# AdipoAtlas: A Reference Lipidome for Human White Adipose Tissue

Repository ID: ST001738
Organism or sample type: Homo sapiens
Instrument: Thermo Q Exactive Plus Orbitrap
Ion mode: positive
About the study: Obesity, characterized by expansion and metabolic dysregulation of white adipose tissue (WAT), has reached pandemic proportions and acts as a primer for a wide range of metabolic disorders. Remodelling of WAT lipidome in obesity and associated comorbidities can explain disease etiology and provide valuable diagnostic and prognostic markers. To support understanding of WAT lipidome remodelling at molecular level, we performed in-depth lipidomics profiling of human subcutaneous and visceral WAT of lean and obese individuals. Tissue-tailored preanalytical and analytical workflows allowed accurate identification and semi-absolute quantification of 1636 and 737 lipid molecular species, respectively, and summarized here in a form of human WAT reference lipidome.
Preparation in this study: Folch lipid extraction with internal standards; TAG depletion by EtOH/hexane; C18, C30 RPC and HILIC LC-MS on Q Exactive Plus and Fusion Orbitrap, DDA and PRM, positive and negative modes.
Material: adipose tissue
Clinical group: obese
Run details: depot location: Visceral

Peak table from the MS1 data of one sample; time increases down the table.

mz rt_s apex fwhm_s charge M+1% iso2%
158.973 683 1.0e6 192 - - -
527.661 684 3.2e5 25 - - -
161.968 684 2.9e5 13 - - -
235.913 684 7.9e5 185 1 8 -
716.435 684 3.8e5 21 2 72 -
199.039 685 1.0e6 7 - - -
513.321 686 3.7e5 36 - - -
233.915 687 8.7e5 179 - - -
175.985 687 1.3e6 6 - - -
547.822 688 2.9e5 51 - - -
760.461 688 2.3e5 26 - - -
483.635 688 2.9e5 23 - - -
513.655 689 1.9e5 29 - - -
212.074 689 1.4e6 4 - - -
512.986 689 5.2e5 32 - - -
199.189 690 1.0e6 12 1 7 -
180.979 690 7.3e5 9 - - -
210.029 690 5.0e5 56 - - -
166.052 690 3.5e5 13 - - -
760.963 690 1.9e5 40 - - -
175.975 690 3.9e5 35 - - -
193.002 690 3.6e5 114 - - -
415.241 690 2.5e5 20 2 44 -
547.320 691 5.1e5 59 - - -
184.003 691 4.1e5 30 - - -
569.334 691 3.1e5 26 - - -
233.112 692 2.2e5 248 - - -
193.986 693 8.3e5 15 - - -
165.051 695 2.1e6 4 - - -
161.968 695 2.3e5 4 - - -
166.053 696 2.4e5 6 - - -
180.979 697 5.7e5 8 - - -
158.154 697 5.6e5 5 - - -
210.029 697 4.1e5 5 - - -
223.097 697 3.1e5 99 - - -
171.149 698 5.3e5 38 - - -
386.239 698 2.2e5 8 - - -
165.051 700 1.9e6 11 - - -
184.003 701 4.0e5 22 - - -
175.985 701 9.8e5 3 - - -
199.189 702 9.8e5 5 - - -
158.154 702 6.7e5 5 - - -
214.085 703 6.6e5 25 - - -
177.055 703 5.5e5 27 - - -
212.074 705 1.6e6 15 - - -
159.970 706 1.5e6 7 - - -
175.985 706 1.2e6 6 - - -
203.971 708 2.1e5 14 - - -
177.055 709 8.7e5 15 - - -
235.012 709 5.7e5 16 - - -
201.072 709 8.0e5 50 1 11 -
217.050 709 6.0e5 15 1 8 -
210.029 709 4.2e5 15 - - -
165.051 710 1.4e6 3 1 7 -
165.114 710 1.3e6 3 - - -
183.062 711 1.4e6 15 1 6 -
175.985 711 2.3e6 8 - - -
202.014 711 3.0e5 18 - - -
156.981 711 2.7e5 16 - - -
161.082 712 4.1e5 4 - - -
214.095 712 5.0e5 8 - - -
162.113 714 1.4e6 56 1 9 -
171.169 714 5.3e5 34 1 12 -
276.196 714 2.0e5 8 - - -
259.148 715 2.1e5 24 - - -
276.196 717 2.2e5 3 - - -
165.114 718 2.4e6 13 - - -
276.196 721 2.3e5 7 - - -
175.098 723 5.4e5 13 - - -
214.095 723 4.1e5 12 - - -
193.145 724 2.8e5 4 - - -
276.196 726 2.5e5 3 - - -
214.095 728 4.0e5 13 - - -
152.101 729 3.5e5 8 - - -
214.109 729 2.1e5 8 - - -
214.085 731 5.0e5 7 - - -
193.145 732 2.7e5 3 - - -
204.088 732 2.1e5 23 - - -
214.085 733 4.7e5 11 - - -
276.196 734 2.1e5 6 - - -
193.145 739 3.3e5 7 - - -
193.145 742 3.1e5 3 - - -
230.140 742 2.6e5 12 - - -
214.095 742 4.6e5 11 - - -
276.196 743 2.8e5 16 - - -
194.140 744 1.5e6 38 - - -
233.151 744 7.4e5 40 - - -
164.093 744 7.1e5 68 - - -
206.104 744 5.6e5 98 - - -
196.156 744 4.9e5 38 - - -
155.093 744 4.1e5 61 - - -
220.120 744 4.0e5 40 - - -
222.135 744 3.4e5 56 - - -
184.108 744 2.8e5 109 - - -
274.178 744 2.8e5 22 - - -
210.135 744 2.7e5 43 - - -
174.078 744 2.4e5 94 - - -
234.135 744 2.3e5 38 - - -
214.109 744 2.3e5 12 - - -
170.093 744 2.2e5 46 - - -
223.119 744 2.2e5 9 - - -
180.088 744 2.0e5 13 - - -
177.114 745 1.4e6 94 - - -
180.125 745 1.3e6 39 - - -
179.129 745 1.3e6 49 - - -
206.140 745 1.1e6 48 - - -
167.093 745 1.0e6 114 - - -
202.109 745 9.4e5 100 - - -
154.098 745 8.4e5 77 - - -
181.109 745 7.9e5 62 - - -
169.109 745 7.5e5 68 - - -
208.119 745 5.6e5 26 - - -
216.124 745 5.2e5 37 - - -
183.124 745 5.0e5 10 - - -
205.120 745 4.7e5 39 - - -
245.151 745 4.5e5 23 - - -
156.113 745 4.0e5 62 - - -
243.135 745 3.9e5 36 - - -
203.104 745 3.8e5 116 - - -
258.146 745 3.7e5 40 - - -
166.098 745 3.5e5 91 - - -
272.162 745 3.1e5 12 - - -
195.124 745 3.0e5 8 - - -
260.162 745 3.0e5 18 - - -
247.130 745 3.0e5 3 - - -
270.146 745 2.9e5 27 - - -
192.088 745 2.6e5 71 - - -
197.140 745 2.5e5 5 - - -
197.104 745 2.5e5 94 - - -
196.120 745 2.3e5 16 - - -
187.098 745 2.2e5 21 - - -
249.146 745 2.2e5 15 - - -
233.115 745 2.1e5 13 - - -
195.161 745 2.1e5 5 - - -
209.103 745 2.0e5 39 - - -
246.146 745 2.0e5 39 - - -
207.136 745 1.9e5 46 - - -
245.115 745 1.9e5 3 - - -
214.084 745 5.6e5 9 - - -
214.095 746 4.2e5 15 - - -
192.125 747 2.2e6 94 - - -
152.118 747 1.0e6 38 - - -
191.129 747 5.4e5 68 - - -
150.103 747 5.4e5 80 - - -
220.156 747 4.8e5 11 - - -
221.151 747 4.5e5 23 - - -
154.117 747 4.0e5 55 - - -
193.145 747 3.4e5 5 - - -
247.167 747 3.3e5 23 - - -
222.172 747 2.2e5 13 - - -
168.133 747 2.1e5 7 - - -
194.104 747 3.5e5 47 - - -
284.162 747 1.9e5 10 - - -
214.085 748 5.3e5 8 - - -
158.013 749 2.3e6 4 - - -
158.013 750 2.3e6 3 - - -
158.154 750 1.5e6 144 - - -
193.145 751 2.7e5 5 - - -
214.095 755 4.8e5 12 - - -
193.145 757 2.9e5 8 - - -
227.104 757 2.4e5 67 - - -
168.077 757 2.1e5 44 - - -
214.085 760 5.0e5 19 - - -
276.196 761 2.5e5 16 - - -
152.082 764 6.5e5 97 - - -
156.077 764 4.6e5 99 - - -
187.098 764 2.5e5 16 - - -
214.109 764 2.4e5 18 - - -
159.067 764 2.1e5 13 - - -
169.145 764 7.5e5 56 - - -
181.145 764 7.1e5 15 - - -
164.118 764 4.7e5 56 - - -
193.145 764 4.0e5 6 - - -
166.134 764 3.2e5 20 - - -
193.128 764 2.3e5 26 - - -
249.182 764 2.2e5 8 - - -
205.145 764 2.0e5 10 - - -
214.084 766 4.7e5 8 - - -
151.097 767 2.8e5 188 - - -
223.119 768 1.9e5 3 - - -
276.196 770 2.1e5 3 - - -
214.095 771 5.1e5 13 - - -
167.129 772 2.2e6 62 - - -
155.129 772 1.2e6 63 - - -
208.156 772 6.5e5 24 - - -
154.134 772 5.0e5 10 - - -
235.167 772 3.8e5 18 - - -
168.113 772 3.7e5 102 - - -
193.145 772 3.7e5 5 - - -
182.140 772 2.5e5 13 - - -
183.161 772 2.1e5 5 - - -
232.156 772 2.0e5 4 - - -
178.109 773 2.3e6 98 1 10 -
190.109 773 2.2e6 29 1 9 -
176.093 773 1.6e6 117 - - -
204.125 773 1.3e6 68 1 11 -
217.120 773 1.0e6 29 - - -
219.135 773 9.1e5 61 1 10 10
175.098 773 8.9e5 94 - - -
231.135 773 8.0e5 102 - - -
188.093 773 7.8e5 47 - - -
229.120 773 7.3e5 47 1 13 -
218.140 773 5.3e5 62 1 10 16
215.104 773 4.8e5 47 - - -
193.109 773 4.0e5 94 - - -
166.109 773 3.8e5 12 - - -
256.131 773 3.6e5 3 - - -
244.131 773 3.2e5 28 - - -
241.120 773 2.6e5 49 - - -
187.098 773 2.5e5 4 - - -
235.130 773 2.3e5 7 - - -
171.124 773 2.1e5 72 - - -
203.129 773 2.1e5 33 - - -
297.157 773 2.0e5 5 - - -
214.109 773 2.5e5 41 - - -
201.114 777 2.0e5 12 - - -
171.102 777 1.9e5 17 - - -
214.095 778 4.6e5 12 - - -
276.196 779 2.4e5 5 - - -
179.093 781 9.6e5 98 - - -
183.088 781 4.5e5 98 - - -
200.093 781 3.7e5 91 - - -
187.098 781 2.7e5 7 - - -
193.145 781 2.6e5 8 - - -
224.114 781 2.3e5 22 - - -
223.064 781 2.3e5 16 - - -
257.151 781 2.2e5 16 - - -
228.125 781 2.1e5 22 - - -
162.078 781 2.0e5 95 - - -
207.124 781 1.9e5 24 - - -
214.085 781 5.1e5 15 - - -
242.115 781 2.5e5 19 - - -
276.196 783 2.3e5 6 - - -
193.145 784 3.0e5 6 - - -
214.095 786 4.2e5 9 - - -
187.098 786 2.2e5 5 - - -
214.085 787 5.8e5 21 - - -
276.196 788 2.1e5 2 - - -
223.097 791 5.8e5 159 - - -
276.196 791 2.4e5 5 - - -
177.055 791 1.0e6 121 - - -
173.082 794 2.8e5 29 - - -
276.196 799 2.2e5 7 - - -
193.145 801 2.9e5 3 - - -
187.098 803 2.4e5 27 - - -
162.103 803 3.5e5 82 - - -
193.145 803 3.1e5 7 - - -
195.088 804 1.9e5 102 - - -
214.095 805 4.3e5 17 - - -
170.027 805 3.0e5 147 - - -
218.104 806 2.4e5 61 - - -
214.084 808 5.8e5 31 - - -
214.095 810 4.6e5 16 - - -
161.082 812 1.2e6 92 - - -
185.104 814 2.1e5 16 - - -
214.084 815 5.3e5 10 - - -
187.098 816 1.9e5 2 - - -
160.087 819 2.3e5 22 - - -
201.114 819 2.1e5 17 - - -
165.077 819 9.1e5 102 - - -
189.114 819 5.1e5 96 - - -
177.077 819 2.7e5 46 - - -
214.109 819 2.5e5 15 - - -
164.082 819 2.5e5 99 - - -
191.093 819 2.4e5 30 - - -
187.098 819 2.2e5 8 - - -
163.062 820 2.0e5 80 - - -
199.189 821 9.8e5 34 - - -
214.085 826 5.1e5 11 - - -
186.113 827 3.2e5 191 - - -
228.069 828 6.3e5 479 - - -
276.196 828 2.5e5 7 - - -
165.114 829 2.3e6 4 - - -
187.098 829 2.2e5 8 - - -
214.095 830 5.3e5 13 - - -
161.968 830 8.0e5 21 - - -
214.084 831 5.3e5 18 - - -
276.196 832 2.1e5 7 - - -
181.029 835 2.3e6 12 - - -
187.098 835 2.3e5 5 - - -
214.085 836 5.3e5 15 - - -
161.968 836 1.2e6 11 - - -
214.095 839 4.6e5 6 - - -
198.996 841 2.5e5 9 - - -
205.086 842 2.1e5 10 - - -
177.055 842 8.7e5 6 - - -
214.109 842 2.1e5 8 - - -
164.967 843 6.3e5 24 - - -
201.002 843 2.2e5 4 - - -
165.114 844 2.1e6 9 - - -
214.095 844 4.7e5 7 - - -
199.006 844 2.7e5 19 - - -
214.085 845 6.9e5 17 - - -
163.098 845 2.3e6 5 - - -
198.997 846 2.2e5 10 - - -
176.093 847 1.2e6 3 - - -
215.035 847 2.2e5 7 - - -
214.095 847 5.7e5 16 - - -
202.994 848 1.7e6 3 - - -
201.072 848 1.0e6 29 - - -
205.086 849 2.0e5 7 - - -
158.973 850 2.3e6 56 - - -
198.998 851 3.4e5 4 - - -
276.196 851 2.6e5 23 - - -
201.002 851 2.1e5 9 - - -
233.915 851 2.1e5 37 - - -
199.006 852 2.4e5 10 - - -
202.994 852 2.0e6 6 - - -
218.010 852 3.2e5 35 - - -
201.072 853 9.6e5 3 - - -
177.055 853 9.4e5 25 - - -
164.967 853 6.1e5 4 - - -
198.997 854 2.4e5 13 - - -
214.108 854 1.9e5 5 - - -
165.114 854 1.8e6 6 - - -
176.093 854 1.2e6 17 - - -
161.968 856 1.2e6 12 - - -
165.114 856 2.1e6 2 - - -
218.140 856 3.9e5 17 - - -
201.002 857 2.3e5 3 - - -
199.189 858 1.0e6 33 - - -
199.006 858 2.2e5 5 - - -
165.114 859 1.8e6 4 - - -
223.097 860 5.0e5 4 - - -
214.085 860 4.8e5 18 - - -
187.098 861 2.1e5 6 - - -
165.114 862 1.6e6 3 - - -
201.002 862 1.9e5 5 - - -
165.114 865 1.3e6 2 - - -
201.072 866 9.6e5 11 - - -
165.114 867 1.8e6 5 - - -
198.996 867 2.7e5 7 - - -
176.983 868 8.2e5 54 - - -
201.976 868 8.1e5 40 - - -
202.994 868 2.3e6 19 - - -
165.051 868 1.8e6 32 - - -
174.957 868 5.4e5 46 - - -
171.149 869 7.5e5 184 - - -
198.997 869 2.4e5 7 - - -
164.967 869 6.6e5 20 - - -
201.072 870 9.6e5 4 - - -
179.978 871 3.9e5 39 - - -
201.002 871 2.3e5 5 - - -
160.970 872 4.3e5 65 - - -
214.095 872 4.3e5 7 - - -
165.114 873 1.9e6 5 1 12 -
189.114 873 4.3e5 7 - - -
173.082 873 2.2e5 5 - - -
193.145 873 2.1e5 7 - - -
187.098 873 1.9e5 3 - - -
214.095 873 4.4e5 19 - - -
161.968 874 1.2e6 17 - - -
211.013 875 2.0e6 6 - - -
198.998 875 2.9e5 4 - - -
201.002 875 2.1e5 6 - - -
177.055 875 9.5e5 14 - - -
201.072 876 1.1e6 6 - - -
214.084 876 5.3e5 19 - - -
215.095 876 1.9e5 6 - - -
211.012 878 1.9e6 6 - - -
165.114 878 2.0e6 4 - - -
176.093 878 9.2e5 3 - - -
198.997 878 2.7e5 12 - - -
164.967 880 6.7e5 12 - - -
201.002 880 2.3e5 6 - - -
201.976 880 8.3e5 19 - - -
223.097 880 5.1e5 23 - - -
165.114 882 2.1e6 7 - - -
214.084 882 5.6e5 8 - - -
198.996 882 2.5e5 8 - - -
193.145 884 2.3e5 4 - - -
211.013 884 2.0e6 4 - - -
201.072 885 9.9e5 4 - - -
199.189 885 9.7e5 17 - - -
163.098 886 1.7e6 3 - - -
165.051 887 1.4e6 3 - - -
223.097 887 4.0e5 2 1 21 -
198.996 887 2.3e5 9 - - -
211.013 888 2.0e6 6 - - -
199.189 888 1.0e6 11 - - -
165.051 888 1.6e6 6 - - -
201.002 888 2.1e5 5 - - -
165.114 889 2.3e6 5 - - -
206.140 889 7.3e5 5 - - -
235.167 889 2.8e5 3 - - -
194.104 889 2.2e5 13 - - -
166.134 889 2.0e5 4 - - -
214.085 889 4.9e5 12 - - -
164.967 890 6.5e5 6 - - -
214.085 891 4.8e5 6 - - -
202.994 892 2.1e6 3 - - -
201.002 892 2.7e5 8 - - -
166.052 892 2.5e5 52 - - -
279.159 892 7.2e5 429 - - -
161.968 893 1.3e6 20 - - -
214.085 894 4.5e5 4 - - -
223.097 894 4.7e5 8 - - -
158.154 895 1.5e6 52 - - -
198.998 895 2.4e5 5 - - -
176.093 895 9.6e5 7 - - -
217.120 895 5.2e5 20 - - -
163.098 896 2.0e6 8 - - -
165.114 896 1.8e6 4 - - -
165.051 897 1.5e6 6 - - -
161.968 897 1.2e6 3 - - -
223.097 898 4.8e5 5 - - -
